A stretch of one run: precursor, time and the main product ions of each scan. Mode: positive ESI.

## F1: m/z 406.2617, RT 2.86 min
m_z = [100.1122,139.1101,203.1786,207.0372,223.0639,281.0451,297.0844,347.2283,348.2314,365.1996,365.2332,406.2675];
intensity = [109,25,30,24,45,39,36,999,51,57,90,190];

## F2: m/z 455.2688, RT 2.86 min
m_z = [321.2110,335.2261,336.2266,339.2231,345.2055,353.2409,354.2463,395.2483,455.2694];
intensity = [999,507,30,117,29,76,22,318,584];

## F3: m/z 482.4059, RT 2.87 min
m_z = [59.0606,62.0598,89.0618,133.0877,177.1107,201.0433,267.2727,271.2682,282.0457,283.1762,310.3059,341.3060,341.3408,362.2010,397.2539,421.2830,441.3065,447.3800,464.3123,464.3274,465.3831,482.4047];
intensity = [24,25,89,126,154,27,32,24,24,494,81,847,27,233,39,20,31,41,318,52,266,999];

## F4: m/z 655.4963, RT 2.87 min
m_z = [347.2259,365.2368,526.1788,581.2415,582.2394,638.3083,655.4968];
intensity = [999,73,30,27,114,330,521];

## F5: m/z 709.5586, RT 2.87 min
m_z = [353.2617,379.2824];
intensity = [999,859];

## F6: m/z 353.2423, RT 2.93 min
m_z = [55.0551,56.9658,116.9707,146.8742,148.8878,180.1766,190.8955,190.9345,232.9835,250.9932,293.0051,293.1856,311.0006,311.0181,318.3108,335.2289,335.2526,353.2410];
intensity = [8,8,16,53,53,17,15,15,190,84,260,49,13,13,45,95,13,999];

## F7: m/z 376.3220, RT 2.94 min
m_z = [57.0731,67.0594,69.0714,81.0717,83.0859,84.0901,94.0724,95.0839,97.1026,107.0838,109.0987,121.1021,122.1028,135.1186,136.1202,137.1223,149.1339,165.1587,166.1625,247.2389,248.2466,249.2484,256.9649,265.2535,266.2558,267.2597,283.2739,285.2772,335.2251,339.2901,340.3072,341.2955,353.2329,358.2993,359.3079,376.3212];
intensity = [24,37,47,51,40,25,35,31,60,25,25,50,25,57,77,23,23,34,31,78,80,177,78,190,214,453,27,71,119,64,59,853,25,55,906,999];

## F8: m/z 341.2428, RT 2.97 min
m_z = [69.0684,91.0542,152.0614,165.0727,215.0299,217.0421,219.1263,229.0457,233.0340,247.0477,259.0627,259.0688,296.3068,311.3191,323.2092,324.3226,324.3431,341.2428];
intensity = [18,10,26,9,52,10,21,32,16,45,11,23,25,31,26,19,6,999];

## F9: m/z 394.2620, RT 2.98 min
m_z = [88.0751,89.0600,97.9529,100.1136,119.0305,127.1096,146.8744,149.0219,149.0357,177.1330,195.0324,195.1190,200.0476,200.0935,207.0434,232.9823,233.1557,250.9968,292.9997,293.0225,293.1787,295.0970,311.0154,335.2288,336.2156,353.2346,359.2509,359.2688,377.2470,377.3175];
intensity = [43,70,27,64,30,42,45,45,23,62,52,305,52,26,40,141,177,73,154,63,32,48,33,999,51,61,26,35,54,131];

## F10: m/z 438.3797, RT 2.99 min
m_z = [57.0733,59.0628,81.0708,89.0610,133.0860,143.1060,149.0219,169.0274,195.0311,195.1218,237.1693,239.1479,239.1786,243.2865,337.2263,342.2528,353.2371,379.2863,379.3154,385.3341,385.3576,393.2227,403.2455,421.2429,421.3504,438.3749];
intensity = [20,97,32,67,184,32,149,47,111,63,41,999,28,56,223,66,25,316,35,35,53,36,72,83,582,902];

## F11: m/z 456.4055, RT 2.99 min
m_z = [83.0869,100.1130,292.0187,295.1919,321.2126,322.2121,335.2266,336.2300,337.2285,340.2223,344.9458,353.2409,354.2407,395.2439,396.2515,396.2844,397.2435,456.4047];
intensity = [87,999,33,30,147,557,185,673,34,103,44,69,119,22,339,40,39,426];

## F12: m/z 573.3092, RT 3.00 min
m_z = [195.0368,217.0178,379.2832,573.3096];
intensity = [47,999,184,250];

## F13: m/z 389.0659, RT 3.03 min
m_z = [116.9683,134.9781,195.0365,371.0530,389.0661];
intensity = [275,47,999,214,70];

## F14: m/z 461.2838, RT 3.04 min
m_z = [104.9939,195.0346,196.1590,314.2806,321.2128,327.2262,379.2474,379.2803,401.2280,401.2644,444.3729,461.2784];
intensity = [59,39,63,79,20,122,27,999,56,268,47,233];

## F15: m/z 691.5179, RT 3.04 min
m_z = [125.0055,184.0745,195.0329,212.9992,217.0129,321.2066,335.1222,335.2270,365.2455,379.2838,395.0675,395.2485,497.2907,513.2588,529.2568,548.0299,592.3416,631.5010,691.5089];
intensity = [8,43,34,11,18,170,155,187,24,32,51,78,16,11,23,6,18,153,999];

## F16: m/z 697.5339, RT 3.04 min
m_z = [195.0389,341.2402,341.2730,352.3126,353.2746,367.2815,379.2534,379.2812,401.2167,478.3623,679.4334,697.5439];
intensity = [28,999,56,38,153,59,59,238,82,45,53,411];

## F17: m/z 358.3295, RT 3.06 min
m_z = [60.0458,95.0854,97.0998,98.1058,102.0907,109.1012,121.0993,136.1204,149.1339,150.1377,152.0607,166.1678,196.9238,228.0941,229.0455,247.0486,248.2475,256.9662,264.2747,265.0616,265.0783,265.2484,266.2543,270.0023,274.9732,282.2827,284.2682,296.3407,300.2905,302.2224,305.0777,340.2722,340.2946,341.0933,341.1197,358.3329];
intensity = [60,21,26,39,39,46,38,32,50,24,22,32,32,43,47,31,66,184,26,27,21,27,140,32,22,170,44,22,233,28,23,36,109,691,64,999];

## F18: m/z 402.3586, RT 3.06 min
m_z = [57.0767,88.0750,95.0875,99.1331,100.1140,113.0589,129.0601,141.0568,156.9623,169.1878,174.9713,191.1870,283.2588,289.0656,290.0784,296.3540,302.1427,313.3118,340.3462,341.2599,342.2505,342.2971,349.3571,357.2558,367.3199,385.3114,402.3579];
intensity = [89,74,76,78,157,125,45,140,343,51,155,217,198,133,710,539,204,139,289,72,362,145,293,222,375,615,999];

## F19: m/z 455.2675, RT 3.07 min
m_z = [149.0209,195.0332,261.1032,321.2074,335.0558,335.2272,336.2290,339.2056,339.2254,353.2309,353.2429,395.2461];
intensity = [23,46,70,802,47,999,46,37,58,43,46,457];

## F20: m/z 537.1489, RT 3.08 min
m_z = [195.0373,223.0631,266.9982,355.0697,371.0833,371.0930,373.2458,379.2658,403.2032,417.0973,417.2287,435.2199,477.2491,477.2810,504.0899,504.1121,537.1548];
intensity = [464,285,311,686,105,772,210,583,328,222,823,170,999,208,61,61,63];

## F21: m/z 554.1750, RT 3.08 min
m_z = [73.0484,207.0334,223.0634,225.0434,266.9991,281.0512,285.0089,297.0826,299.0618,341.0187,355.0707,371.1018,429.0924,445.1176,519.1415,537.1476,554.1766];
intensity = [31,108,286,23,211,257,33,68,26,44,748,999,24,24,46,73,166];

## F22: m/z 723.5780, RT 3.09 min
m_z = [246.0855,335.2212,367.2815,379.2795,427.0123,528.3383,529.3499,723.5676];
intensity = [27,21,370,999,131,34,245,95];

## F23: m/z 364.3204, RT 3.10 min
m_z = [96.0912,100.1106,151.0997,236.2376,255.2551,305.2330,311.2803,329.2485,329.2873,329.3055,347.2935,364.3171];
intensity = [7,38,37,12,18,27,40,69,55,14,191,999];

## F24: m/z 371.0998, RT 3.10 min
m_z = [59.0630,73.0490,116.9679,129.0535,134.9748,134.9871,152.9897,177.1116,195.0329,232.9813,250.9651,266.9982,268.2641,268.9509,281.0534,294.9986,310.9920,311.0152,326.3043,329.0062,353.0464,353.0746,354.2093,355.0717];
intensity = [229,42,503,52,40,40,37,30,999,40,204,338,97,106,112,26,20,53,27,334,192,43,57,580];

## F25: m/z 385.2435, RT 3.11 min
m_z = [59.0627,105.0345,217.0169,223.1958,269.2039,283.9331,324.3270,325.1403,350.1859,367.2266,367.3064,368.2646,385.2399];
intensity = [99,27,49,20,11,11,334,24,49,13,25,51,999];

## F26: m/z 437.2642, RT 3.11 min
m_z = [59.0617,80.9476,149.0268,184.0746,195.0372,242.2802,243.0813,243.0992,256.9622,316.9915,317.0200,336.2289,375.2375,377.2316,379.2617,384.3400,395.2389,402.2620,402.3427,420.3840];
intensity = [556,36,81,162,246,21,165,160,573,271,94,134,77,999,255,104,79,27,160,54];

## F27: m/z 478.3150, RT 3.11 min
m_z = [55.0618,83.0872,88.0772,100.1137,116.9661,145.0955,149.0238,195.0339,196.0404,284.3308,357.1411,357.2647,358.2626,374.2463,418.2208,418.2439,418.2958,442.2022,443.3456,478.3148];
intensity = [16,25,15,317,41,13,26,153,23,14,31,36,383,16,33,33,33,34,11,999];

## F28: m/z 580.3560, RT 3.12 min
m_z = [116.9683,195.0356,386.2578,439.3474,522.4061,580.3595];
intensity = [90,999,48,124,50,334];

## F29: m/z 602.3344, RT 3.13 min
m_z = [81.0188,104.1077,117.0706,150.0987,178.1198,184.0738,192.1437,195.0339,217.0189,220.1653,221.1733,250.1755,266.1705,334.3130,362.3024,406.2560,406.2929,408.3078,439.3444,461.3193,542.1993,542.2578,543.2382,567.3969,584.4211,602.3410];
intensity = [34,29,45,25,23,142,24,65,544,90,386,449,169,21,160,24,102,999,25,38,54,50,27,28,75,619];

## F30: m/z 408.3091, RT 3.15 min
m_z = [57.0711,81.0195,94.0247,108.0480,136.0773,149.0232,150.0883,164.1055,167.0368,178.1222,179.1279,192.1355,195.1240,206.1536,220.1652,221.1749,222.1893,236.1615,248.1599,249.1724,250.1791,266.1736,294.1690,307.2386,362.2990,390.2270,391.2143,391.2539,391.2893,391.3231,391.3541,406.2921,408.3079];
intensity = [20,172,59,22,31,199,59,61,21,96,27,40,100,88,61,577,20,55,62,50,965,390,45,23,205,20,59,46,56,43,56,272,999];

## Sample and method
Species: Homo sapiens
Strain: HepG2
Material: cultured liver cells
Method: positive mode QTOF
Data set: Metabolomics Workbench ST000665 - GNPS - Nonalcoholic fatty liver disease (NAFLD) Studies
